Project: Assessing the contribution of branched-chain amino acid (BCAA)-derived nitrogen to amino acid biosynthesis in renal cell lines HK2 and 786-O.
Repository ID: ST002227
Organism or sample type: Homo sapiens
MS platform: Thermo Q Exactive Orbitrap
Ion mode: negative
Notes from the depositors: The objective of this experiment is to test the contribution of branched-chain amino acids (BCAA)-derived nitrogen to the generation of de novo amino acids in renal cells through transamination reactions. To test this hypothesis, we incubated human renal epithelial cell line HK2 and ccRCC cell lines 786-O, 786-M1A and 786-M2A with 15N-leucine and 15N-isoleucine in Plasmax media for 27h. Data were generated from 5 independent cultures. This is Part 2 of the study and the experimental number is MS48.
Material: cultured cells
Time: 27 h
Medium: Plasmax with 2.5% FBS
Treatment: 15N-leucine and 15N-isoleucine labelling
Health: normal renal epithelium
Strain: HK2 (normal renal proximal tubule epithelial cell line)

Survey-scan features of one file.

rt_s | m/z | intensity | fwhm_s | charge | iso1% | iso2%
437 | 316.980 | 9.1e4 | 8 | - | - | -
437 | 345.010 | 9.1e4 | 6 | - | - | -
437 | 177.033 | 8.5e4 | 7 | - | - | -
437 | 191.019 | 7.2e4 | 9 | - | - | -
437 | 389.888 | 6.9e4 | 9 | - | - | -
437 | 181.028 | 6.7e4 | 9 | - | - | -
437 | 545.821 | 6.0e4 | 9 | - | - | -
437 | 171.041 | 6.0e4 | 6 | - | - | -
438 | 162.040 | 8.3e5 | 10 | - | - | -
438 | 273.100 | 6.9e5 | 11 | 1 | 14 | 33
438 | 130.957 | 6.1e5 | 5 | - | - | -
438 | 243.061 | 6.0e5 | 11 | 1 | 12 | -
438 | 290.905 | 2.3e5 | 11 | - | - | -
438 | 244.058 | 1.5e5 | 10 | - | - | -
438 | 328.168 | 1.1e5 | 14 | - | - | -
438 | 244.118 | 8.4e4 | 11 | - | - | -
438 | 160.097 | 6.5e4 | 16 | - | - | -
440 | 329.152 | 2.7e5 | 13 | 1 | 20 | 46
440 | 269.900 | 9.7e4 | 15 | - | - | -
440 | 110.024 | 8.6e4 | 79 | - | - | -
440 | 144.030 | 6.4e4 | 13 | - | - | -
440 | 93.019 | 6.2e4 | 13 | - | - | -
441 | 130.957 | 9.7e5 | 8 | - | - | -
441 | 268.901 | 5.5e5 | 23 | - | - | -
441 | 132.954 | 3.9e5 | 10 | - | - | -
441 | 270.898 | 2.9e5 | 19 | - | - | -
441 | 76.970 | 1.6e5 | 13 | - | - | -
441 | 189.076 | 1.0e5 | 10 | - | - | -
441 | 215.092 | 9.4e4 | 11 | - | - | -
441 | 132.030 | 9.2e4 | 11 | - | - | -
441 | 226.108 | 6.8e4 | 13 | - | - | -
441 | 239.128 | 6.5e4 | 39 | - | - | -
441 | 131.956 | 5.9e4 | 8 | - | - | -
442 | 222.097 | 6.7e5 | 18 | 1 | 11 | -
442 | 293.175 | 5.7e5 | 21 | 1 | 16 | -
442 | 161.045 | 1.1e5 | 20 | - | - | -
442 | 289.069 | 6.7e4 | 20 | - | - | -
442 | 174.839 | 6.5e4 | 10 | - | - | -
442 | 184.061 | 6.1e4 | 11 | - | - | -
444 | 101.024 | 5.6e5 | 14 | - | - | -
444 | 254.881 | 1.7e5 | 34 | - | - | -
444 | 82.954 | 1.6e5 | 13 | - | - | -
444 | 252.883 | 1.6e5 | 84 | - | - | -
444 | 417.179 | 9.8e4 | 14 | - | - | -
444 | 187.097 | 9.1e4 | 24 | - | - | -
444 | 153.868 | 8.7e4 | 9 | - | - | -
444 | 76.959 | 8.4e4 | 6 | - | - | -
444 | 172.842 | 7.4e4 | 14 | - | - | -
444 | 131.071 | 5.6e4 | 25 | - | - | -
445 | 146.045 | 5.6e5 | 5 | - | - | -
445 | 135.894 | 4.2e5 | 26 | - | - | -
445 | 138.860 | 3.6e5 | 29 | - | - | -
445 | 248.972 | 3.2e5 | 173 | - | - | -
445 | 154.036 | 2.7e5 | 45 | - | - | -
445 | 174.828 | 1.5e5 | 19 | - | - | -
445 | 80.917 | 1.5e5 | 45 | - | - | -
445 | 99.045 | 1.3e5 | 34 | - | - | -
445 | 78.919 | 1.3e5 | 47 | - | - | -
445 | 119.947 | 1.3e5 | 61 | - | - | -
445 | 118.951 | 1.3e5 | 23 | - | - | -
445 | 131.084 | 9.6e4 | 31 | - | - | -
445 | 260.979 | 8.5e4 | 15 | - | - | -
445 | 258.981 | 7.5e4 | 8 | - | - | -
446 | 170.833 | 6.4e5 | 29 | - | - | -
446 | 172.829 | 3.3e5 | 30 | - | - | -
446 | 90.971 | 2.5e5 | 10 | - | - | -
446 | 284.267 | 6.8e4 | 63 | - | - | -
446 | 176.825 | 6.5e4 | 10 | - | - | -
446 | 211.001 | 5.6e4 | 14 | - | - | -
447 | 168.836 | 4.2e5 | 30 | - | - | -
447 | 76.970 | 2.0e5 | 14 | - | - | -
447 | 154.087 | 1.9e5 | 143 | - | - | -
447 | 167.012 | 6.4e4 | 9 | - | - | -
449 | 121.029 | 8.1e5 | 38 | - | - | -
449 | 173.081 | 5.7e4 | 36 | - | - | -
450 | 125.900 | 2.7e5 | 14 | - | - | -
450 | 348.875 | 9.2e4 | 20 | - | - | -
450 | 213.783 | 8.8e4 | 24 | - | - | -
450 | 198.892 | 6.7e4 | 14 | - | - | -
450 | 133.087 | 6.6e4 | 8 | - | - | -
451 | 135.970 | 2.1e5 | 140 | - | - | -
451 | 121.944 | 6.7e4 | 5 | - | - | -
451 | 175.825 | 6.6e4 | 20 | - | - | -
452 | 173.828 | 6.3e5 | 23 | - | - | -
452 | 128.035 | 6.0e5 | 6 | - | - | -
452 | 124.121 | 4.7e5 | 33 | - | - | -
452 | 197.807 | 2.6e5 | 10 | - | - | -
452 | 202.997 | 2.2e5 | 9 | - | - | -
452 | 256.059 | 2.2e5 | 5 | - | - | -
452 | 195.810 | 1.8e5 | 19 | - | - | -
452 | 160.841 | 1.7e5 | 5 | - | - | -
452 | 199.804 | 1.4e5 | 15 | - | - | -
452 | 130.087 | 1.3e5 | 59 | - | - | -
452 | 230.016 | 1.0e5 | 20 | - | - | -
452 | 112.017 | 8.2e4 | 4 | - | - | -
452 | 204.994 | 7.9e4 | 10 | - | - | -
452 | 115.053 | 7.5e4 | 30 | - | - | -
454 | 168.018 | 2.7e5 | 16 | - | - | -
454 | 114.936 | 1.2e5 | 13 | - | - | -
454 | 226.976 | 1.0e5 | 14 | - | - | -
455 | 335.049 | 9.8e5 | 16 | 1 | 11 | -
455 | 92.928 | 5.4e5 | 5 | - | - | -
455 | 95.980 | 2.9e5 | 26 | - | - | -
455 | 224.979 | 2.9e5 | 15 | - | - | -
456 | 182.031 | 9.4e5 | 21 | 1 | 8 | -
456 | 84.009 | 3.7e5 | 112 | - | - | -
457 | 166.013 | 2.4e5 | 26 | - | - | -
457 | 165.005 | 2.2e5 | 26 | 1 | 6 | 32
457 | 189.002 | 1.7e5 | 19 | - | - | -
457 | 357.030 | 8.9e4 | 14 | - | - | -
459 | 125.900 | 3.4e5 | 11 | - | - | -
459 | 141.092 | 1.1e5 | 195 | - | - | -
460 | 139.026 | 8.9e4 | 19 | - | - | -
460 | 93.019 | 8.8e4 | 20 | - | - | -
460 | 220.992 | 7.0e4 | 13 | - | - | -
461 | 129.092 | 6.4e5 | 21 | - | - | -
461 | 76.970 | 2.2e5 | 6 | - | - | -
461 | 94.993 | 6.7e4 | 14 | - | - | -
462 | 219.051 | 8.1e4 | 23 | - | - | -
462 | 217.037 | 6.9e4 | 26 | - | - | -
464 | 165.040 | 7.8e5 | 58 | 1 | 7 | 4
464 | 103.059 | 9.6e4 | 19 | - | - | -
464 | 246.897 | 7.7e4 | 37 | - | - | -
464 | 217.058 | 6.4e4 | 24 | - | - | -
465 | 213.185 | 7.7e4 | 120 | - | - | -
465 | 239.030 | 7.3e4 | 18 | - | - | -
466 | 183.082 | 6.4e5 | 5 | 1 | 10 | -
466 | 218.103 | 1.7e5 | 5 | - | - | -
466 | 146.045 | 1.5e5 | 5 | - | - | -
466 | 285.045 | 1.5e5 | 24 | - | - | -
466 | 174.828 | 1.2e5 | 5 | - | - | -
466 | 172.142 | 7.8e4 | 145 | - | - | -
466 | 219.166 | 6.8e4 | 25 | - | - | -
466 | 371.135 | 6.6e4 | 21 | - | - | -
469 | 116.928 | 3.5e5 | 23 | - | - | -
470 | 260.997 | 3.1e5 | 32 | - | - | -
470 | 262.995 | 2.8e5 | 32 | - | - | -
470 | 244.067 | 2.7e5 | 32 | - | - | -
471 | 160.014 | 6.5e4 | 23 | - | - | -
472 | 203.053 | 1.7e5 | 23 | - | - | -
472 | 243.045 | 6.6e4 | 21 | - | - | -
474 | 219.183 | 8.4e4 | 79 | - | - | -
476 | 164.038 | 1.6e5 | 19 | - | - | -
476 | 142.050 | 7.8e4 | 20 | - | - | -
478 | 286.890 | 5.9e4 | 30 | - | - | -
478 | 253.092 | 5.8e4 | 20 | - | - | -
480 | 244.170 | 6.2e4 | 37 | - | - | -
481 | 129.092 | 5.8e5 | 4 | - | - | -
481 | 98.967 | 4.4e5 | 5 | - | - | -
481 | 76.970 | 2.4e5 | 20 | - | - | -
481 | 80.012 | 1.9e5 | 67 | - | - | -
483 | 167.836 | 6.6e5 | 9 | - | - | -
484 | 246.046 | 3.5e5 | 18 | - | - | -
484 | 94.993 | 6.3e4 | 18 | - | - | -
484 | 301.071 | 6.0e4 | 95 | - | - | -
485 | 267.024 | 1.6e5 | 21 | - | - | -
485 | 173.092 | 1.2e5 | 21 | - | - | -
485 | 289.006 | 6.7e4 | 19 | - | - | -
487 | 129.092 | 6.4e5 | 23 | - | - | -
488 | 121.029 | 8.1e5 | 23 | - | - | -
488 | 138.019 | 5.8e5 | 58 | - | - | -
488 | 76.970 | 2.5e5 | 6 | - | - | -
488 | 247.047 | 1.0e5 | 15 | - | - | -
489 | 219.186 | 9.9e4 | 85 | - | - | -
489 | 142.050 | 7.4e4 | 5 | - | - | -
492 | 146.965 | 3.5e5 | 32 | - | - | -
492 | 221.800 | 2.4e5 | 80 | - | - | -
492 | 146.024 | 2.2e5 | 77 | - | - | -
494 | 142.917 | 8.1e4 | 56 | - | - | -
494 | 332.858 | 6.9e4 | 40 | - | - | -
494 | 142.050 | 6.6e4 | 9 | - | - | -
494 | 222.914 | 6.4e4 | 54 | - | - | -
495 | 313.930 | 2.6e5 | 46 | - | - | -
495 | 272.882 | 2.3e5 | 68 | - | - | -
495 | 195.905 | 1.5e5 | 70 | - | - | -
495 | 292.891 | 9.1e4 | 40 | - | - | -
495 | 140.978 | 8.0e4 | 71 | - | - | -
495 | 192.911 | 6.3e4 | 51 | - | - | -
497 | 154.947 | 6.4e5 | 24 | - | - | -
497 | 235.953 | 2.9e5 | 60 | - | - | -
497 | 80.917 | 1.6e5 | 23 | - | - | -
497 | 310.901 | 1.5e5 | 47 | - | - | -
497 | 167.057 | 1.1e5 | 186 | - | - | -
498 | 116.928 | 5.7e5 | 29 | - | - | -
498 | 90.971 | 3.9e5 | 52 | - | - | -
498 | 89.024 | 2.9e5 | 46 | - | - | -
498 | 225.795 | 2.0e5 | 67 | - | - | -
498 | 334.895 | 1.7e5 | 49 | - | - | -
498 | 140.919 | 8.2e4 | 51 | - | - | -
498 | 330.861 | 7.8e4 | 42 | - | - | -
499 | 96.969 | 7.6e5 | 5 | - | - | -
499 | 129.092 | 6.0e5 | 6 | - | - | -
499 | 127.897 | 3.3e5 | 168 | - | - | -
499 | 275.053 | 1.9e5 | 33 | - | - | -
499 | 78.919 | 1.5e5 | 19 | - | - | -
499 | 294.903 | 1.4e5 | 49 | - | - | -
499 | 219.163 | 8.9e4 | 78 | - | - | -
499 | 268.924 | 5.9e4 | 40 | - | - | -
501 | 184.967 | 1.8e5 | 65 | - | - | -
501 | 188.939 | 1.5e5 | 52 | - | - | -
